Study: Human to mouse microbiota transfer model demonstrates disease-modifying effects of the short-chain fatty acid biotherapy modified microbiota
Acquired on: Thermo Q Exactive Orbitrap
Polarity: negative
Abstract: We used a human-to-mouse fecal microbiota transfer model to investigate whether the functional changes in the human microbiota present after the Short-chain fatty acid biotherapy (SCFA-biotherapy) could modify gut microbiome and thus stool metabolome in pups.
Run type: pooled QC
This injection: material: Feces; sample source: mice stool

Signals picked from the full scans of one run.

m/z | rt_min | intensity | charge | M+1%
285.060 | 13.82 | 4.6e5 | - | -
259.065 | 13.82 | 2.7e5 | - | -
239.115 | 13.84 | 1.5e6 | - | -
152.035 | 13.84 | 4.9e5 | - | -
516.100 | 13.84 | 3.7e5 | - | -
373.161 | 13.84 | 3.6e5 | - | -
275.089 | 13.86 | 1.0e6 | - | -
296.077 | 13.86 | 9.5e5 | - | -
339.093 | 13.86 | 7.1e5 | - | -
343.061 | 13.86 | 4.4e5 | - | -
274.093 | 13.86 | 3.1e5 | - | -
242.078 | 13.86 | 2.8e5 | - | -
250.093 | 13.87 | 1.6e6 | - | -
155.065 | 13.87 | 5.4e5 | - | -
230.013 | 13.89 | 2.9e6 | 1 | 10
270.109 | 13.89 | 2.4e6 | 1 | 13
152.064 | 13.90 | 3.1e5 | - | -
280.104 | 13.93 | 1.1e6 | - | -
193.071 | 13.95 | 1.1e6 | 1 | 11
335.092 | 13.95 | 3.2e5 | - | -
224.067 | 13.96 | 1.2e6 | - | -
350.158 | 13.96 | 3.4e5 | - | -
415.178 | 13.98 | 7.4e5 | - | -
210.077 | 13.98 | 3.8e5 | - | -
394.125 | 13.98 | 3.0e5 | - | -
242.114 | 13.98 | 2.7e5 | - | -
258.061 | 13.99 | 2.4e6 | - | -
306.092 | 14.01 | 8.2e5 | 1 | 21
371.157 | 14.01 | 5.6e5 | - | -
414.198 | 14.04 | 6.5e5 | - | -
176.056 | 14.05 | 1.3e6 | - | -
181.072 | 14.05 | 1.2e6 | - | -
333.028 | 14.05 | 8.9e5 | - | -
202.035 | 14.05 | 8.1e5 | - | -
318.096 | 14.05 | 6.9e5 | - | -
313.056 | 14.05 | 4.4e5 | - | -
285.028 | 14.05 | 3.6e5 | - | -
341.134 | 14.08 | 4.5e5 | - | -
222.098 | 14.10 | 8.3e5 | - | -
385.093 | 14.10 | 6.9e5 | - | -
244.166 | 14.10 | 3.0e5 | - | -
146.061 | 14.11 | 5.8e5 | - | -
126.530 | 14.11 | 4.0e5 | - | -
247.130 | 14.11 | 2.7e5 | - | -
237.061 | 14.13 | 9.3e5 | - | -
190.051 | 14.13 | 7.8e5 | - | -
295.129 | 14.13 | 5.2e5 | - | -
158.046 | 14.13 | 3.5e5 | - | -
203.067 | 14.14 | 2.6e6 | - | -
248.077 | 14.14 | 1.1e6 | - | -
261.109 | 14.14 | 8.0e5 | - | -
472.158 | 14.14 | 4.8e5 | - | -
404.130 | 14.14 | 2.7e5 | - | -
217.119 | 14.16 | 3.9e5 | - | -
267.098 | 14.17 | 6.9e5 | 1 | 28
223.109 | 14.17 | 5.6e5 | - | -
335.146 | 14.19 | 5.7e5 | - | -
251.140 | 14.19 | 3.2e5 | - | -
467.140 | 14.19 | 3.2e5 | - | -
231.098 | 14.21 | 1.1e6 | 1 | 12
203.056 | 14.21 | 6.0e5 | - | -
288.120 | 14.22 | 1.2e6 | 1 | 14
209.066 | 14.22 | 5.8e5 | - | -
311.122 | 14.22 | 5.3e5 | - | -
401.119 | 14.22 | 3.7e5 | - | -
169.050 | 14.22 | 2.7e5 | - | -
281.125 | 14.24 | 1.3e6 | - | -
319.115 | 14.24 | 6.9e5 | - | -
174.077 | 14.24 | 5.1e5 | - | -
399.151 | 14.24 | 2.7e5 | - | -
269.114 | 14.25 | 9.3e5 | - | -
314.086 | 14.25 | 5.6e5 | - | -
202.083 | 14.25 | 3.7e5 | - | -
215.067 | 14.25 | 3.5e5 | - | -
424.183 | 14.25 | 2.9e5 | - | -
293.099 | 14.27 | 1.6e6 | - | -
245.043 | 14.27 | 5.4e5 | - | -
164.011 | 14.27 | 5.2e5 | - | -
207.992 | 14.28 | 1.4e6 | - | -
329.030 | 14.28 | 8.0e5 | - | -
344.005 | 14.28 | 4.4e5 | - | -
157.014 | 14.30 | 6.2e5 | - | -
146.061 | 14.30 | 3.7e5 | - | -
218.067 | 14.31 | 2.4e6 | - | -
96.970 | 14.31 | 2.1e6 | - | -
329.103 | 14.31 | 1.2e6 | - | -
392.194 | 14.31 | 6.1e5 | - | -
509.093 | 14.31 | 5.7e5 | 1 | 28
85.029 | 14.31 | 3.7e5 | - | -
713.472 | 14.31 | 3.2e5 | 1 | 45
471.184 | 14.31 | 2.8e5 | - | -
94.980 | 14.33 | 2.4e6 | - | -
320.044 | 14.33 | 7.5e5 | - | -
428.167 | 14.33 | 3.8e5 | - | -
275.054 | 14.33 | 3.6e5 | - | -
206.057 | 14.34 | 1.4e6 | - | -
250.039 | 14.34 | 4.5e5 | - | -
237.124 | 14.34 | 4.1e5 | - | -
449.129 | 14.34 | 4.0e5 | - | -
485.150 | 14.34 | 3.8e5 | - | -
377.168 | 14.36 | 4.2e5 | - | -
131.046 | 14.36 | 3.4e5 | - | -
98.967 | 14.37 | 9.3e5 | - | -
464.214 | 14.37 | 3.0e5 | - | -
487.305 | 14.39 | 1.3e6 | 1 | 32
328.089 | 14.39 | 1.1e6 | - | -
274.128 | 14.39 | 8.9e5 | - | -
227.104 | 14.39 | 5.3e5 | - | -
289.069 | 14.39 | 4.7e5 | - | -
259.071 | 14.39 | 2.7e5 | - | -
89.024 | 14.40 | 1.1e6 | - | -
144.066 | 14.40 | 1.1e6 | - | -
196.054 | 14.40 | 7.6e5 | - | -
170.046 | 14.40 | 5.2e5 | - | -
261.061 | 14.40 | 4.1e5 | - | -
253.093 | 14.40 | 4.0e5 | - | -
309.082 | 14.40 | 2.7e5 | - | -
230.067 | 14.42 | 2.7e6 | 1 | 9
201.124 | 14.42 | 3.9e5 | - | -
194.032 | 14.42 | 3.5e5 | - | -
262.040 | 14.42 | 3.3e5 | - | -
237.007 | 14.42 | 3.3e5 | - | -
277.140 | 14.42 | 3.1e5 | - | -
173.045 | 14.43 | 7.6e5 | - | -
182.057 | 14.43 | 3.7e5 | - | -
254.078 | 14.43 | 3.6e5 | - | -
197.032 | 14.43 | 3.3e5 | - | -
414.161 | 14.43 | 3.2e5 | - | -
932.290 | 14.43 | 3.2e5 | 2 | 84
356.145 | 14.43 | 3.1e5 | - | -
330.106 | 14.43 | 2.8e5 | - | -
145.050 | 14.45 | 5.0e5 | - | -
336.073 | 14.45 | 3.1e5 | - | -
258.071 | 14.46 | 1.6e6 | - | -
256.094 | 14.46 | 8.0e5 | - | -
382.197 | 14.46 | 3.2e5 | - | -
389.072 | 14.48 | 2.7e6 | 1 | 16
222.044 | 14.48 | 1.0e6 | - | -
332.146 | 14.48 | 5.5e5 | - | -
267.029 | 14.48 | 4.3e5 | - | -
470.146 | 14.48 | 3.7e5 | - | -
221.078 | 14.48 | 3.1e5 | - | -
288.071 | 14.48 | 3.0e5 | - | -
430.158 | 14.49 | 5.5e5 | - | -
176.044 | 14.49 | 4.6e5 | - | -
163.073 | 14.49 | 3.1e5 | - | -
260.077 | 14.51 | 1.1e6 | - | -
217.054 | 14.51 | 7.9e5 | - | -
187.025 | 14.51 | 6.0e5 | - | -
123.061 | 14.51 | 5.8e5 | - | -
371.119 | 14.51 | 2.7e5 | - | -
217.029 | 14.52 | 2.9e6 | 1 | 8
255.051 | 14.52 | 1.3e6 | - | -
205.071 | 14.52 | 1.1e6 | - | -
315.072 | 14.52 | 4.5e5 | - | -
261.073 | 14.52 | 3.6e5 | - | -
452.140 | 14.52 | 3.0e5 | - | -
249.097 | 14.54 | 8.0e5 | - | -
415.172 | 14.54 | 6.8e5 | 1 | 38
206.067 | 14.54 | 4.9e5 | - | -
298.116 | 14.54 | 2.9e5 | - | -
215.115 | 14.56 | 4.3e5 | - | -
404.178 | 14.56 | 3.8e5 | - | -
314.100 | 14.56 | 3.1e5 | - | -
311.056 | 14.57 | 8.1e5 | - | -
216.036 | 14.57 | 6.5e5 | - | -
286.106 | 14.57 | 4.7e5 | - | -
309.109 | 14.57 | 3.2e5 | - | -
258.109 | 14.57 | 2.9e5 | - | -
381.103 | 14.57 | 2.8e5 | - | -
130.062 | 14.57 | 2.8e5 | - | -
121.029 | 14.59 | 8.4e5 | - | -
238.039 | 14.59 | 8.4e5 | - | -
367.105 | 14.59 | 4.7e5 | - | -
87.008 | 14.59 | 4.0e5 | - | -
270.061 | 14.60 | 1.2e6 | - | -
285.028 | 14.60 | 9.7e5 | - | -
445.138 | 14.60 | 8.3e5 | 1 | 27
362.108 | 14.60 | 6.2e5 | - | -
225.061 | 14.60 | 4.9e5 | - | -
166.023 | 14.60 | 3.0e5 | - | -
266.033 | 14.60 | 2.7e5 | - | -
314.135 | 14.62 | 2.1e6 | - | -
278.088 | 14.62 | 8.5e5 | - | -
619.106 | 14.62 | 3.0e5 | - | -
164.071 | 14.63 | 1.4e6 | - | -
446.178 | 14.63 | 5.1e5 | - | -
226.083 | 14.63 | 3.9e5 | - | -
291.156 | 14.63 | 2.9e5 | - | -
210.040 | 14.65 | 6.3e5 | - | -
425.167 | 14.65 | 4.8e5 | - | -
215.023 | 14.65 | 3.2e5 | - | -
331.126 | 14.65 | 3.0e5 | - | -
333.728 | 14.65 | 2.7e5 | - | -
204.051 | 14.66 | 2.3e6 | - | -
383.157 | 14.66 | 3.0e5 | - | -
223.109 | 14.68 | 1.0e6 | - | -
259.013 | 14.68 | 3.8e5 | - | -
94.980 | 14.69 | 2.6e6 | - | -
244.082 | 14.69 | 9.0e5 | - | -
